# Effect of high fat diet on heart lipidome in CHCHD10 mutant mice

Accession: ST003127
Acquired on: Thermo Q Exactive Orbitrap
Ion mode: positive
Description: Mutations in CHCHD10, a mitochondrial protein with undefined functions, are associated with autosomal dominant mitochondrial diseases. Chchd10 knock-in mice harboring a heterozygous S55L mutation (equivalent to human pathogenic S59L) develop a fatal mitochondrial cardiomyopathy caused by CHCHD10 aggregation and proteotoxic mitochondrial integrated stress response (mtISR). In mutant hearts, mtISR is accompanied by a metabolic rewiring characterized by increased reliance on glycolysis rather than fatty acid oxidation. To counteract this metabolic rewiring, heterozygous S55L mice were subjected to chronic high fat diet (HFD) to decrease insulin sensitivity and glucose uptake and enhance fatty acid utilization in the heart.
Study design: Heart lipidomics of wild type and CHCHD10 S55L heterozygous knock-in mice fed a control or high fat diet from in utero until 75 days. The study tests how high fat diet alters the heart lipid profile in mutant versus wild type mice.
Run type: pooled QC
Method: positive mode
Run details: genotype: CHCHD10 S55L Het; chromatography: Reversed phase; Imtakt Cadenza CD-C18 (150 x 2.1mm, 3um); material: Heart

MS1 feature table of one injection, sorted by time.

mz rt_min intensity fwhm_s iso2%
1018.9702 26.50 3.5e5 11 33
922.9158 26.55 6.8e5 8 23
1111.0361 26.59 4.9e5 9 39
1125.0516 26.79 1.5e6 10 37
1099.0359 26.82 7.8e5 11 35
1073.0199 26.82 3.9e5 10 31
1151.0671 26.83 5.2e5 10 46
976.9630 26.87 3.6e5 9 25
1113.0518 26.97 4.5e5 11 43
1140.0711 26.97 4.3e5 10 14
1139.0675 26.99 4.6e5 9 -
1127.0674 27.17 1.4e6 10 35
1153.0829 27.18 1.1e6 9 38
1101.0515 27.22 5.4e5 10 35
365.1054 27.38 4.0e5 10 -
553.3898 27.38 4.4e5 7 -
906.7594 27.40 5.9e5 16 -
909.7837 27.40 5.7e5 16 21
880.7466 27.40 5.4e5 17 -
430.9136 27.43 7.0e5 9 -
498.9011 27.43 5.0e5 7 -
393.2974 27.43 4.9e5 17 -
362.9260 27.43 4.8e5 11 -
566.8885 27.43 4.6e5 7 -
702.8632 27.43 4.5e5 7 -
395.4106 27.43 4.3e5 9 -
838.8385 27.43 3.5e5 7 -
497.4793 27.45 6.3e5 9 -
331.9884 27.48 4.2e5 12 -
409.2709 27.48 3.6e5 11 -
813.6859 27.51 2.0e6 5 -
856.5808 27.51 4.4e5 9 -
784.5825 27.53 8.3e6 7 -
760.5833 27.53 8.0e6 7 17
808.5814 27.53 6.6e6 7 -
848.7684 27.53 5.2e6 8 -
897.7291 27.53 3.3e6 12 30
923.7445 27.53 3.3e6 11 -
895.7137 27.53 3.1e6 12 -
768.5527 27.53 3.0e6 7 18
921.7293 27.53 2.8e6 12 -
814.6296 27.53 2.6e6 5 24
734.5683 27.53 2.5e6 7 -
792.5521 27.53 2.3e6 7 -
703.5734 27.53 2.3e6 5 -
832.5822 27.53 2.2e6 7 -
744.5530 27.53 1.9e6 5 -
787.6645 27.53 1.9e6 7 18
748.5263 27.53 1.7e6 5 -
599.5028 27.53 1.7e6 13 -
930.8453 27.53 1.5e6 8 -
871.7135 27.53 1.5e6 11 21
838.6299 27.53 1.5e6 5 -
907.7708 27.53 1.5e6 16 -
869.6985 27.53 1.4e6 11 -
759.6354 27.53 1.4e6 5 -
766.5361 27.53 1.2e6 5 -
879.7406 27.53 1.2e6 16 -
764.5203 27.53 1.2e6 7 -
815.6965 27.53 1.2e6 7 -
794.5665 27.53 1.1e6 7 -
731.6050 27.53 1.0e6 4 -
904.5889 27.53 9.9e5 7 -
601.5182 27.53 9.3e5 7 -
790.5710 27.53 8.9e5 7 -
919.7136 27.53 8.9e5 13 -
746.5674 27.53 8.9e5 5 -
893.6981 27.53 8.7e5 13 -
790.5356 27.53 8.4e5 6 -
776.5567 27.53 8.2e5 7 -
766.5735 27.53 8.0e5 6 -
792.5883 27.53 7.8e5 6 -
742.5367 27.53 7.6e5 5 -
952.8284 27.53 7.0e5 8 -
756.5524 27.53 7.0e5 10 -
636.5552 27.53 6.9e5 8 -
795.6293 27.53 6.8e5 8 36
565.5660 27.53 6.8e5 7 -
785.6495 27.53 6.8e5 5 -
627.5339 27.53 6.8e5 7 17
750.5398 27.53 6.8e5 6 -
577.5184 27.53 6.3e5 7 -
603.5342 27.53 6.2e5 8 -
811.6651 27.53 6.2e5 6 -
853.7243 27.53 6.0e5 16 -
801.6831 27.53 6.0e5 5 -
774.5391 27.53 5.9e5 5 -
752.5581 27.53 5.9e5 5 -
870.7507 27.53 5.7e5 8 -
796.5826 27.53 5.7e5 5 -
780.5512 27.53 5.4e5 7 -
855.7396 27.53 5.3e5 16 -
768.5874 27.53 4.8e5 4 -
716.5212 27.53 4.7e5 4 -
804.5509 27.53 4.7e5 8 -
825.7708 27.53 4.7e5 7 -
740.5222 27.53 4.6e5 6 -
732.5528 27.53 4.5e5 6 -
778.5716 27.53 4.5e5 5 -
610.5397 27.53 4.3e5 8 -
